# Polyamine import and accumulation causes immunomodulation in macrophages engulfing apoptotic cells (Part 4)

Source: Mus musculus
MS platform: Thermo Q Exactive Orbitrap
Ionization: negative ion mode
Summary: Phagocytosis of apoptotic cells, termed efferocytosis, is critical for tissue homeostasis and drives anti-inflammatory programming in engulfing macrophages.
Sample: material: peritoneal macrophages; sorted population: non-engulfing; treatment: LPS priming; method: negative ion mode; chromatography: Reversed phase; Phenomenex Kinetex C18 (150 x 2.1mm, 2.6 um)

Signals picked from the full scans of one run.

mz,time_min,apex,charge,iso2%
130.956,4.79,5.6e3,-,-
227.201,4.79,7.7e3,-,-
133.981,4.79,6.2e3,-,-
196.894,4.79,5.8e3,-,-
83.049,4.79,5.0e3,-,-
80.000,4.80,7.3e3,-,-
184.097,4.81,6.8e3,-,-
142.040,4.81,6.5e3,-,-
126.066,4.82,6.7e3,-,-
124.998,4.82,6.6e3,-,-
107.037,4.82,6.5e3,-,-
135.066,4.82,6.1e3,-,-
112.988,4.83,1.2e4,-,-
200.910,4.83,9.0e3,-,-
88.998,4.83,6.9e3,-,-
136.961,4.83,5.3e3,-,-
167.056,4.85,5.0e3,-,-
123.044,4.86,7.3e3,-,-
105.029,4.88,6.3e3,-,-
83.995,4.88,5.7e3,-,-
68.997,4.88,5.8e3,-,-
144.990,4.89,5.5e3,-,-
92.010,4.89,5.3e3,-,-
133.981,4.89,5.3e3,-,-
116.932,4.90,3.0e4,-,-
149.023,4.90,6.7e3,-,-
213.185,4.90,6.4e3,-,-
187.061,4.90,6.2e3,-,-
116.985,4.90,6.0e3,-,-
426.021,4.90,5.9e3,-,-
158.955,4.90,5.0e3,-,-
143.020,4.91,6.3e3,-,-
136.897,4.91,6.1e3,-,-
244.874,4.92,7.7e3,-,-
83.995,4.92,7.3e3,-,-
235.170,4.92,6.5e3,-,-
129.065,4.94,6.1e3,-,-
88.998,4.94,4.8e3,-,-
173.056,4.95,4.3e3,-,-
